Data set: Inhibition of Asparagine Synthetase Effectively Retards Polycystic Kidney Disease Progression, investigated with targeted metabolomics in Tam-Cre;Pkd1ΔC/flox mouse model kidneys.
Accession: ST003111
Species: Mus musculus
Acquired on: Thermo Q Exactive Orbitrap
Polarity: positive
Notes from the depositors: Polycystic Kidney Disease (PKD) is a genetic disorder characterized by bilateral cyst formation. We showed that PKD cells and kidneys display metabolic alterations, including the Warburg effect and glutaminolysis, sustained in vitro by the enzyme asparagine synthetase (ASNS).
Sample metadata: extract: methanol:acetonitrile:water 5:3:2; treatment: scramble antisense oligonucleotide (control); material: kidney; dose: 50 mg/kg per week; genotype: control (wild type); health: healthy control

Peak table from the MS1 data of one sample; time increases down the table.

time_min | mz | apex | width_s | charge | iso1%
3.91 | 155.987 | 3.2e5 | 14 | - | -
3.91 | 199.029 | 2.6e5 | 8 | - | -
3.91 | 199.949 | 2.1e5 | 2 | - | -
3.91 | 221.994 | 2.1e5 | 3 | - | -
3.91 | 141.963 | 1.8e5 | 5 | - | -
3.91 | 101.012 | 1.7e5 | 4 | - | -
3.91 | 273.892 | 1.2e5 | 2 | - | -
3.92 | 105.520 | 1.3e6 | 7 | - | -
3.92 | 87.004 | 1.2e6 | 9 | - | -
3.92 | 119.517 | 2.3e5 | 7 | - | -
3.92 | 249.593 | 2.2e5 | 5 | - | -
3.92 | 106.022 | 1.8e5 | 6 | - | -
3.92 | 88.076 | 1.7e5 | 5 | - | -
3.92 | 149.988 | 7.7e5 | 3 | - | -
3.92 | 200.000 | 7.5e5 | 9 | - | -
3.92 | 131.035 | 6.8e5 | 4 | - | -
3.92 | 213.946 | 5.2e5 | 8 | - | -
3.92 | 108.015 | 4.8e5 | 11 | - | -
3.92 | 99.514 | 4.4e5 | 9 | - | -
3.92 | 97.969 | 4.4e5 | 7 | - | -
3.92 | 74.096 | 3.9e5 | 2 | - | -
3.92 | 303.904 | 2.8e5 | 5 | - | -
3.92 | 133.033 | 1.5e5 | 4 | - | -
3.92 | 119.523 | 6.4e5 | 6 | - | -
3.92 | 143.959 | 2.6e5 | 2 | - | -
3.92 | 100.932 | 2.5e5 | 8 | - | -
3.92 | 89.003 | 1.8e5 | 5 | - | -
3.92 | 269.211 | 1.2e5 | 3 | - | -
3.93 | 107.020 | 8.6e5 | 4 | - | -
3.93 | 78.500 | 1.7e5 | 8 | - | -
3.93 | 263.909 | 1.4e5 | 2 | - | -
3.93 | 193.989 | 2.6e5 | 2 | - | -
3.93 | 227.944 | 2.4e5 | 3 | - | -
3.94 | 305.899 | 1.7e6 | 7 | - | -
3.94 | 200.996 | 1.0e6 | 12 | - | -
3.94 | 158.003 | 1.0e6 | 22 | - | -
3.94 | 142.959 | 5.2e5 | 9 | - | -
3.94 | 154.986 | 2.7e5 | 5 | - | -
3.94 | 234.460 | 2.6e5 | 4 | - | -
3.94 | 878.851 | 2.5e5 | 2 | - | -
3.94 | 69.495 | 1.8e5 | 4 | - | -
3.94 | 92.504 | 1.7e5 | 6 | - | -
3.94 | 109.516 | 1.3e5 | 3 | - | -
3.94 | 182.990 | 8.1e5 | 5 | - | -
3.94 | 67.996 | 2.6e5 | 7 | - | -
3.94 | 272.914 | 2.2e5 | 7 | - | -
3.94 | 505.749 | 2.0e5 | 1 | - | -
3.94 | 264.873 | 1.8e5 | 4 | - | -
3.94 | 252.400 | 1.6e5 | 4 | - | -
3.94 | 127.039 | 1.4e5 | 4 | - | -
3.95 | 139.963 | 1.3e6 | 10 | - | -
3.95 | 285.893 | 9.7e5 | 7 | - | -
3.95 | 90.005 | 8.8e5 | 5 | - | -
3.95 | 91.505 | 8.8e5 | 5 | - | -
3.95 | 125.536 | 3.8e5 | 5 | - | -
3.95 | 188.000 | 3.6e5 | 9 | - | -
3.95 | 160.964 | 2.5e5 | 9 | - | -
3.95 | 72.937 | 2.4e5 | 4 | - | -
3.95 | 166.004 | 1.8e5 | 7 | - | -
3.95 | 130.979 | 1.8e5 | 6 | - | -
3.95 | 203.022 | 1.3e5 | 2 | - | -
3.95 | 170.985 | 1.2e5 | 3 | - | -
3.95 | 123.964 | 1.1e5 | 6 | - | -
3.95 | 143.981 | 1.1e5 | 3 | - | -
3.95 | 139.041 | 4.8e5 | 7 | - | -
3.95 | 183.982 | 4.2e5 | 8 | - | -
3.95 | 246.862 | 4.2e5 | 7 | - | -
3.95 | 300.920 | 2.9e5 | 8 | - | -
3.95 | 327.919 | 2.2e5 | 5 | - | -
3.95 | 78.501 | 2.2e5 | 2 | - | -
3.95 | 199.949 | 2.2e5 | 3 | - | -
3.95 | 83.038 | 1.9e5 | 5 | - | -
3.95 | 364.798 | 1.7e5 | 8 | - | -
3.95 | 163.491 | 1.5e5 | 4 | - | -
3.95 | 345.931 | 1.1e5 | 6 | - | -
3.95 | 149.940 | 1.0e5 | 2 | - | -
3.96 | 90.007 | 1.9e6 | 15 | - | -
3.96 | 131.035 | 5.9e5 | 3 | - | -
3.96 | 129.979 | 3.5e5 | 9 | - | -
3.96 | 182.980 | 3.3e5 | 4 | - | -
3.96 | 160.973 | 2.4e5 | 6 | - | -
3.96 | 456.168 | 2.2e5 | 12 | - | -
3.96 | 118.030 | 1.8e5 | 5 | - | -
3.96 | 110.542 | 1.4e5 | 5 | - | -
3.96 | 203.081 | 3.9e5 | 14 | - | -
3.96 | 182.980 | 3.7e5 | 5 | - | -
3.96 | 120.026 | 2.3e5 | 3 | - | -
3.96 | 99.015 | 2.1e5 | 6 | - | -
3.96 | 354.932 | 1.5e5 | 5 | - | -
3.97 | 114.964 | 9.4e5 | 11 | - | -
3.97 | 114.967 | 8.6e5 | 7 | - | -
3.97 | 201.991 | 5.4e5 | 13 | - | -
3.97 | 411.021 | 2.0e5 | 8 | - | -
3.97 | 121.966 | 1.9e5 | 6 | - | -
3.97 | 133.975 | 1.9e5 | 5 | - | -
3.97 | 234.957 | 1.6e5 | 7 | - | -
3.97 | 78.999 | 1.6e5 | 5 | - | -
3.97 | 140.041 | 1.6e5 | 3 | - | -
3.97 | 221.994 | 1.4e5 | 3 | - | -
3.97 | 193.999 | 1.3e5 | 4 | - | -
3.97 | 115.964 | 1.4e6 | 18 | - | -
3.97 | 119.029 | 9.9e5 | 6 | - | -
3.97 | 183.021 | 6.2e5 | 15 | - | -
3.97 | 127.979 | 3.9e5 | 11 | - | -
3.97 | 125.964 | 3.8e5 | 7 | - | -
3.97 | 77.001 | 2.7e5 | 7 | - | -
3.97 | 288.889 | 2.2e5 | 2 | - | -
3.97 | 101.012 | 2.1e5 | 4 | - | -
3.97 | 247.468 | 1.9e5 | 7 | - | -
3.97 | 464.722 | 1.9e5 | 5 | - | -
3.97 | 172.991 | 1.7e5 | 3 | - | -
3.97 | 145.985 | 1.6e5 | 7 | - | -
3.97 | 505.749 | 1.1e5 | 2 | - | -
3.97 | 108.962 | 1.1e5 | 4 | - | -
3.97 | 98.016 | 9.0e5 | 6 | - | -
3.97 | 163.991 | 5.6e5 | 2 | - | -
3.97 | 117.530 | 5.0e5 | 8 | - | -
3.97 | 163.984 | 3.5e5 | 7 | - | -
3.97 | 714.643 | 2.7e5 | 1 | - | -
3.97 | 160.970 | 1.8e5 | 9 | - | -
3.97 | 119.536 | 1.8e5 | 4 | - | -
3.97 | 129.524 | 1.5e5 | 4 | - | -
3.97 | 143.963 | 1.2e5 | 2 | - | -
3.97 | 283.263 | 1.1e5 | 3 | - | -
3.98 | 109.524 | 1.6e6 | 2 | - | -
3.98 | 172.006 | 8.6e5 | 12 | - | -
3.98 | 154.994 | 3.1e5 | 2 | - | -
3.98 | 69.495 | 2.2e5 | 2 | - | -
3.98 | 119.957 | 1.2e5 | 4 | - | -
3.98 | 86.006 | 1.0e5 | 2 | - | -
3.98 | 326.920 | 5.5e5 | 8 | - | -
3.98 | 247.943 | 3.2e5 | 10 | - | -
3.98 | 113.029 | 2.7e5 | 2 | - | -
3.98 | 287.633 | 1.9e5 | 5 | - | -
3.98 | 143.997 | 1.3e5 | 6 | - | -
3.99 | 359.819 | 4.2e5 | 7 | - | -
3.99 | 199.975 | 2.4e5 | 7 | - | -
3.99 | 191.001 | 2.4e5 | 8 | - | -
3.99 | 94.546 | 1.6e5 | 7 | - | -
3.99 | 132.978 | 1.5e5 | 11 | - | -
3.99 | 90.507 | 1.9e6 | 2 | - | -
3.99 | 157.974 | 3.7e5 | 11 | - | -
3.99 | 98.016 | 3.6e5 | 3 | - | -
3.99 | 155.975 | 2.7e5 | 2 | - | -
3.99 | 197.001 | 2.3e5 | 10 | - | -
3.99 | 95.044 | 1.7e5 | 3 | - | -
3.99 | 91.009 | 1.6e5 | 2 | - | -
3.99 | 118.017 | 1.6e5 | 3 | - | -
3.99 | 177.980 | 1.4e5 | 8 | - | -
4.00 | 138.480 | 8.4e5 | 6 | - | -
4.00 | 112.520 | 6.2e5 | 6 | - | -
4.00 | 857.469 | 2.6e5 | 3 | - | -
4.00 | 318.792 | 1.9e5 | 4 | - | -
4.00 | 271.227 | 1.4e5 | 2 | - | -
4.00 | 165.994 | 1.4e5 | 7 | - | -
4.00 | 120.526 | 1.4e5 | 4 | - | -
4.00 | 181.996 | 4.7e5 | 6 | 2 | 25
4.00 | 91.028 | 1.9e5 | 2 | - | -
4.00 | 261.465 | 1.2e5 | 2 | - | -
4.00 | 101.011 | 1.0e5 | 5 | - | -
4.01 | 115.527 | 1.2e5 | 5 | - | -
4.01 | 69.494 | 1.2e5 | 3 | - | -
4.01 | 273.097 | 1.0e5 | 2 | - | -
4.01 | 117.028 | 3.6e5 | 3 | - | -
4.01 | 138.980 | 2.6e5 | 7 | - | -
4.01 | 857.370 | 1.8e5 | 4 | - | -
4.01 | 83.536 | 1.5e5 | 8 | - | -
4.01 | 659.902 | 1.2e5 | 3 | - | -
4.01 | 107.020 | 4.7e5 | 4 | - | -
4.01 | 182.991 | 2.0e5 | 5 | - | -
4.01 | 857.270 | 1.8e5 | 3 | - | -
4.01 | 101.012 | 1.7e5 | 4 | - | -
4.01 | 113.528 | 1.4e5 | 2 | - | -
4.01 | 102.128 | 1.1e5 | 6 | - | -
4.01 | 331.915 | 9.6e4 | 10 | - | -
4.02 | 130.533 | 1.9e6 | 2 | - | -
4.02 | 133.531 | 7.8e4 | 1 | - | -
4.02 | 145.035 | 6.5e4 | 2 | - | -
4.02 | 170.985 | 1.3e5 | 3 | - | -
4.02 | 199.949 | 1.2e5 | 4 | - | -
4.02 | 124.087 | 9.5e4 | 4 | - | -
4.02 | 150.988 | 8.2e4 | 3 | - | -
4.03 | 119.528 | 2.2e5 | 4 | - | -
4.03 | 779.701 | 1.9e5 | 2 | - | -
4.03 | 72.937 | 1.6e5 | 3 | - | -
4.03 | 272.914 | 1.5e5 | 1 | - | -
4.03 | 348.070 | 9.8e4 | 2 | - | -
4.03 | 113.029 | 1.7e5 | 2 | - | -
4.03 | 420.545 | 1.6e5 | 5 | - | -
4.03 | 155.987 | 1.4e5 | 2 | - | -
4.04 | 149.940 | 8.2e4 | 5 | - | -
4.04 | 261.465 | 7.4e4 | 2 | - | -
4.04 | 115.968 | 7.3e4 | 3 | - | -
4.04 | 102.509 | 7.0e4 | 2 | - | -
4.04 | 94.547 | 1.3e5 | 7 | - | -
4.04 | 173.001 | 1.1e5 | 3 | - | -
4.04 | 135.970 | 1.1e5 | 5 | - | -
4.04 | 143.981 | 6.7e4 | 4 | - | -
4.05 | 111.522 | 1.0e6 | 2 | - | -
4.05 | 249.957 | 7.5e4 | 3 | - | -
4.05 | 144.982 | 1.8e6 | 7 | - | -
4.05 | 79.997 | 8.8e4 | 5 | - | -
4.05 | 139.018 | 7.8e4 | 4 | - | -
4.06 | 182.981 | 1.2e5 | 3 | - | -
4.06 | 318.792 | 8.7e4 | 4 | - | -
4.06 | 233.470 | 8.6e4 | 3 | - | -
4.06 | 318.908 | 8.3e4 | 2 | - | -
4.06 | 119.957 | 8.3e4 | 6 | - | -
4.06 | 147.971 | 3.3e5 | 12 | - | -
4.06 | 169.658 | 1.1e5 | 7 | - | -
4.06 | 201.008 | 7.9e4 | 11 | - | -
4.06 | 90.507 | 1.5e6 | 5 | - | -
4.06 | 69.994 | 8.4e4 | 2 | - | -
4.06 | 100.112 | 8.0e4 | 6 | - | -
4.06 | 201.975 | 7.3e4 | 6 | - | -
4.06 | 124.978 | 6.5e4 | 4 | - | -
4.07 | 130.533 | 1.2e6 | 3 | - | -
4.07 | 186.956 | 1.1e6 | 4 | - | -
4.07 | 404.816 | 1.5e5 | 11 | - | -
4.07 | 92.504 | 8.6e4 | 8 | - | -
4.07 | 184.989 | 8.3e4 | 6 | - | -
4.07 | 306.892 | 8.0e4 | 7 | - | -
4.07 | 158.154 | 6.9e4 | 2 | - | -
4.07 | 77.999 | 1.8e6 | 2 | - | -
4.07 | 120.025 | 1.6e5 | 2 | - | -
4.07 | 101.071 | 9.8e4 | 2 | - | -
4.07 | 173.960 | 8.3e4 | 2 | - | -
4.07 | 348.070 | 7.0e4 | 4 | - | -
4.08 | 100.510 | 1.5e6 | 3 | - | -
4.08 | 131.035 | 1.5e5 | 3 | - | -
4.08 | 168.484 | 1.2e5 | 10 | - | -
4.08 | 69.495 | 9.5e4 | 4 | - | -
4.08 | 78.500 | 8.1e4 | 4 | - | -
4.08 | 170.961 | 7.6e4 | 7 | - | -
4.08 | 113.518 | 7.2e4 | 6 | - | -
4.08 | 93.004 | 7.8e4 | 5 | - | -
4.08 | 178.975 | 7.4e4 | 7 | - | -
4.08 | 278.897 | 7.3e4 | 2 | - | -
4.09 | 186.956 | 1.6e6 | 1 | - | -
4.09 | 131.534 | 5.7e5 | 6 | - | -
4.09 | 200.991 | 9.8e4 | 4 | - | -
4.09 | 277.860 | 9.1e4 | 7 | - | -
4.09 | 116.962 | 8.3e4 | 10 | - | -
4.09 | 129.536 | 6.8e4 | 4 | - | -
4.09 | 107.020 | 3.6e5 | 3 | - | -
4.09 | 204.967 | 1.9e5 | 4 | - | -
4.09 | 154.993 | 1.8e5 | 3 | - | -
4.10 | 172.991 | 8.9e4 | 7 | - | -
4.10 | 109.515 | 8.4e4 | 6 | - | -
4.10 | 115.050 | 7.9e4 | 5 | - | -
4.10 | 261.491 | 6.8e4 | 5 | - | -
4.10 | 171.993 | 1.2e6 | 4 | - | -
4.10 | 167.013 | 2.6e5 | 11 | - | -
4.10 | 101.012 | 1.2e5 | 3 | - | -
4.10 | 295.871 | 7.5e4 | 5 | - | -
4.10 | 82.022 | 6.6e4 | 4 | - | -
4.10 | 100.014 | 2.3e5 | 1 | - | -
4.10 | 119.517 | 1.1e5 | 3 | - | -
4.10 | 261.465 | 7.5e4 | 4 | - | -
4.10 | 92.014 | 6.6e4 | 2 | - | -
4.11 | 114.972 | 2.1e5 | 5 | - | -
4.11 | 143.959 | 1.4e5 | 2 | - | -
4.11 | 91.028 | 9.9e4 | 5 | - | -
4.11 | 114.961 | 8.7e4 | 10 | - | -
4.11 | 117.935 | 8.3e4 | 10 | - | -
4.11 | 102.034 | 1.7e6 | 4 | - | -
4.11 | 176.972 | 8.9e5 | 6 | - | -
4.11 | 111.985 | 9.3e4 | 6 | - | -
4.12 | 227.983 | 2.5e5 | 14 | - | -
4.12 | 77.001 | 1.3e5 | 5 | - | -
4.12 | 90.507 | 9.2e5 | 6 | - | -
4.13 | 199.988 | 1.7e6 | 11 | 1 | 7
4.13 | 171.993 | 1.5e6 | 1 | - | -
4.13 | 155.987 | 1.1e5 | 2 | - | -
4.13 | 143.040 | 2.4e5 | 23 | - | -
4.13 | 117.028 | 1.8e5 | 4 | - | -
4.13 | 441.189 | 1.7e5 | 16 | - | -
4.13 | 113.029 | 1.1e5 | 1 | - | -
4.13 | 169.998 | 1.1e5 | 7 | - | -
4.13 | 174.957 | 7.1e4 | 14 | - | -
4.13 | 224.996 | 6.6e4 | 6 | - | -
4.14 | 276.897 | 3.4e5 | 16 | - | -
4.14 | 70.013 | 1.8e5 | 3 | - | -
4.14 | 105.520 | 5.1e5 | 2 | - | -
4.14 | 114.972 | 2.4e5 | 3 | - | -
4.14 | 187.957 | 8.6e4 | 2 | - | -
4.14 | 302.896 | 6.5e4 | 14 | - | -
4.15 | 111.023 | 1.4e5 | 3 | - | -
4.15 | 119.517 | 7.9e4 | 3 | - | -
4.15 | 96.011 | 7.6e4 | 4 | - | -
4.15 | 99.015 | 6.5e4 | 4 | - | -
4.15 | 171.993 | 1.4e6 | 7 | - | -
4.15 | 176.972 | 1.1e6 | 2 | - | -
4.15 | 304.892 | 4.5e5 | 16 | - | -
4.15 | 160.984 | 6.9e4 | 6 | - | -
4.15 | 118.528 | 1.9e6 | 4 | - | -
4.15 | 217.998 | 1.4e5 | 11 | - | -
4.15 | 197.992 | 1.4e5 | 16 | - | -
4.15 | 143.959 | 1.4e5 | 3 | - | -
4.15 | 251.929 | 7.1e4 | 4 | - | -
4.16 | 81.521 | 6.8e5 | 14 | - | -
4.16 | 148.977 | 4.6e5 | 10 | - | -
4.16 | 249.957 | 6.5e4 | 6 | - | -
4.16 | 187.960 | 9.8e4 | 9 | - | -
4.16 | 72.937 | 8.0e4 | 2 | - | -
4.16 | 146.973 | 6.9e4 | 6 | - | -
4.17 | 98.016 | 1.4e5 | 1 | - | -
4.17 | 154.994 | 8.0e4 | 2 | - | -
4.18 | 98.014 | 2.0e5 | 2 | - | -
4.18 | 77.999 | 1.2e6 | 2 | - | -
4.18 | 184.986 | 9.1e5 | 2 | - | -
4.18 | 107.020 | 2.1e5 | 3 | - | -
4.18 | 98.016 | 1.3e5 | 4 | - | -
4.19 | 176.972 | 1.0e6 | 1 | 1 | 4
4.19 | 182.990 | 8.2e4 | 5 | - | -
4.19 | 190.993 | 7.8e4 | 14 | - | -
4.19 | 154.994 | 7.2e4 | 5 | - | -
4.19 | 154.993 | 1.1e5 | 2 | - | -
4.19 | 111.522 | 6.3e5 | 4 | - | -
4.20 | 109.023 | 1.8e6 | 4 | 1 | 2
4.20 | 118.528 | 1.8e6 | 3 | - | -
4.20 | 176.972 | 9.6e5 | 2 | - | -
4.20 | 143.959 | 1.2e5 | 1 | - | -
4.20 | 224.465 | 7.9e4 | 7 | - | -
4.21 | 199.988 | 1.5e6 | 13 | - | -
4.21 | 90.526 | 1.3e6 | 7 | - | -
4.21 | 184.986 | 8.5e5 | 4 | - | -
4.21 | 119.029 | 2.1e5 | 5 | - | -
4.21 | 162.998 | 1.3e5 | 23 | - | -
4.22 | 77.999 | 1.1e6 | 2 | - | -
4.22 | 294.863 | 1.2e5 | 18 | - | -
4.22 | 133.975 | 8.6e4 | 4 | - | -
4.22 | 172.996 | 7.0e4 | 14 | - | -
4.23 | 181.996 | 8.8e4 | 2 | - | -
4.23 | 143.959 | 8.8e4 | 2 | - | -
4.23 | 201.976 | 8.7e4 | 10 | - | -
4.24 | 158.003 | 7.6e5 | 3 | - | -
4.24 | 115.964 | 5.5e5 | 6 | - | -
4.24 | 119.086 | 4.9e5 | 35 | - | -
4.24 | 113.029 | 8.6e4 | 3 | - | -
4.24 | 176.972 | 9.4e5 | 2 | - | -
4.24 | 90.507 | 6.9e5 | 3 | - | -
4.26 | 156.991 | 3.9e5 | 5 | - | -
4.27 | 68.993 | 5.4e5 | 2 | - | -
4.28 | 100.510 | 9.1e5 | 3 | - | -
4.28 | 176.972 | 8.2e5 | 2 | - | -
4.28 | 107.020 | 1.7e5 | 2 | - | -
4.28 | 133.975 | 9.0e4 | 10 | - | -
4.28 | 181.996 | 8.1e4 | 5 | - | -
4.29 | 180.990 | 3.0e5 | 9 | - | -
4.29 | 77.999 | 8.0e5 | 4 | - | -
4.30 | 90.507 | 5.3e5 | 1 | - | -
4.30 | 90.526 | 1.2e6 | 2 | - | -
4.30 | 105.520 | 2.8e5 | 14 | - | -
4.31 | 118.528 | 1.0e6 | 3 | - | -
4.31 | 100.510 | 8.8e5 | 1 | - | -
4.31 | 102.034 | 7.9e5 | 8 | - | -
4.31 | 68.993 | 5.1e5 | 1 | - | -
4.31 | 90.009 | 9.2e5 | 8 | - | -
4.31 | 184.986 | 6.7e5 | 5 | - | -
4.31 | 119.029 | 1.3e5 | 2 | - | -
4.31 | 149.988 | 1.1e5 | 6 | - | -
4.32 | 109.023 | 8.2e5 | 1 | - | -
4.32 | 90.507 | 5.2e5 | 4 | - | -
4.33 | 68.993 | 4.3e5 | 1 | - | -
4.33 | 113.029 | 9.2e4 | 1 | - | -
4.33 | 107.020 | 1.5e5 | 9 | - | -
4.33 | 119.029 | 8.7e4 | 2 | - | -
4.33 | 101.012 | 6.8e4 | 4 | - | -
4.34 | 100.510 | 9.1e5 | 5 | - | -
4.34 | 109.023 | 6.9e5 | 4 | - | -
4.35 | 68.993 | 4.4e5 | 4 | - | -
4.36 | 156.991 | 3.0e5 | 2 | - | -
4.36 | 115.964 | 4.0e5 | 3 | - | -
4.37 | 118.528 | 8.2e5 | 15 | - | -
4.38 | 156.991 | 2.5e5 | 9 | - | -
4.40 | 119.086 | 4.9e5 | 2 | - | -
4.40 | 113.029 | 6.7e4 | 4 | - | -
4.42 | 109.023 | 5.0e5 | 7 | - | -
4.42 | 101.012 | 7.1e4 | 8 | - | -
4.43 | 90.507 | 4.2e5 | 2 | - | -
4.43 | 85.076 | 6.9e4 | 15 | - | -
4.44 | 112.520 | 9.6e4 | 6 | - | -
4.44 | 68.993 | 2.8e5 | 10 | - | -
4.47 | 102.034 | 4.6e5 | 13 | - | -
4.52 | 112.520 | 6.7e4 | 2 | - | -
4.56 | 111.020 | 1.7e6 | 16 | - | -
4.56 | 171.993 | 7.1e5 | 3 | 1 | 4
4.56 | 112.520 | 6.7e4 | 9 | - | -
4.70 | 113.964 | 1.7e6 | 2 | - | -
4.82 | 110.020 | 1.8e6 | 8 | - | -
4.92 | 111.020 | 1.0e6 | 9 | - | -
4.92 | 99.014 | 5.3e5 | 5 | - | -
4.96 | 99.014 | 5.0e5 | 2 | - | -
